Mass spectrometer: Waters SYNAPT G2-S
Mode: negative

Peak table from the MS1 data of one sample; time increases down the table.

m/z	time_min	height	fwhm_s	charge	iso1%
163.040	3.47	1.6e3	5	-	-
203.032	3.47	1.3e3	5	-	-
271.020	3.47	1.2e3	5	-	-
135.045	3.47	1.1e3	5	-	-
406.993	3.47	9.0e2	5	-	-
474.980	3.47	5.5e2	4	-	-
339.006	3.48	7.7e2	6	-	-
156.066	3.51	4.7e2	8	-	-
226.875	3.51	4.1e2	7	-	-
433.121	3.53	4.5e2	9	-	-
447.106	3.56	8.5e2	4	-	-
242.049	3.56	5.5e2	9	-	-
423.014	3.56	3.8e2	8	-	-
425.124	3.58	2.2e3	4	-	-
306.100	3.58	4.3e2	6	-	-
290.188	3.61	4.9e2	5	-	-
190.055	3.63	1.3e3	4	-	-
258.042	3.63	5.2e2	5	-	-
74.025	3.63	4.8e2	9	-	-
321.092	3.63	4.1e2	5	-	-
475.031	3.65	3.0e3	6	-	-
407.043	3.65	2.6e3	7	1	19
339.057	3.65	2.4e3	5	-	-
116.051	3.65	1.9e3	6	-	-
287.035	3.65	1.9e3	6	1	23
333.040	3.65	1.8e3	5	-	-
361.039	3.65	1.8e3	8	1	20
429.026	3.65	1.8e3	6	1	17
543.018	3.65	1.7e3	7	-	-
261.041	3.65	1.6e3	6	-	-
159.093	3.65	1.6e3	6	-	-
142.066	3.65	1.5e3	6	-	-
565.127	3.65	1.3e3	3	-	-
611.005	3.65	1.1e3	9	1	17
537.001	3.65	1.1e3	6	-	-
469.014	3.65	1.1e3	5	-	-
401.026	3.65	8.6e2	10	-	-
315.095	3.65	8.4e2	5	-	-
158.082	3.65	8.0e2	17	-	-
678.992	3.65	7.6e2	7	-	-
604.989	3.65	6.9e2	7	-	-
701.104	3.65	6.0e2	3	1	31
263.038	3.65	5.9e2	4	-	-
497.013	3.65	5.4e2	9	-	-
746.978	3.65	5.3e2	8	-	-
423.008	3.65	5.1e2	11	-	-
130.066	3.65	4.9e2	5	-	-
519.122	3.65	4.7e2	3	-	-
672.975	3.65	3.9e2	14	-	-
490.996	3.65	3.9e2	6	-	-
740.963	3.67	3.8e2	11	-	-
254.926	3.69	4.3e2	11	-	-
187.109	3.71	1.3e3	9	-	-
255.097	3.71	5.2e2	12	-	-
244.887	3.73	4.8e2	9	-	-
534.841	3.75	6.0e2	11	-	-
306.919	3.75	5.6e2	8	-	-
237.980	3.76	4.7e2	3	-	-
357.109	3.76	3.7e2	5	-	-
212.002	3.78	1.4e3	9	-	-
326.042	3.78	8.6e2	5	-	-
582.188	3.78	8.4e2	3	-	-
304.060	3.80	8.9e2	6	-	-
254.918	3.80	6.0e2	14	-	-
348.025	3.80	4.0e2	4	-	-
444.865	3.80	3.5e2	29	-	-
356.081	3.81	4.1e2	8	-	-
240.930	3.81	3.6e2	8	-	-
226.876	3.81	3.4e2	12	-	-
289.885	3.83	9.1e2	105	-	-
430.841	3.85	3.7e2	14	-	-
281.112	3.88	8.9e2	10	-	-
259.129	3.88	6.3e2	9	-	-
440.887	3.88	3.8e2	18	-	-
515.057	3.89	1.7e3	4	1	32
537.039	3.89	8.5e2	4	-	-
385.219	3.89	5.9e2	6	-	-
456.898	3.89	5.9e2	21	-	-
475.189	3.89	5.7e2	5	-	-
573.186	3.89	4.4e2	5	1	37
309.111	3.89	3.7e2	13	-	-
323.221	3.89	3.4e2	16	-	-
407.202	3.91	1.4e3	6	-	-
437.213	3.91	1.1e3	4	-	-
505.200	3.91	1.0e3	5	1	28
252.089	3.91	6.6e2	8	-	-
483.218	3.91	4.3e2	4	-	-
617.134	3.93	9.5e2	6	-	-
220.065	3.93	7.2e2	18	-	-
321.857	3.93	4.6e2	45	-	-
314.910	3.95	3.4e2	9	-	-
514.892	3.98	7.2e2	26	-	-
178.933	3.98	4.2e2	28	-	-
164.928	3.98	4.1e2	36	-	-
158.082	4.00	2.1e3	13	-	-
437.086	4.00	1.2e3	4	-	-
226.069	4.00	1.2e3	11	-	-
288.041	4.00	4.1e2	11	-	-
592.873	4.00	3.7e2	29	-	-
340.002	4.01	2.8e3	6	-	-
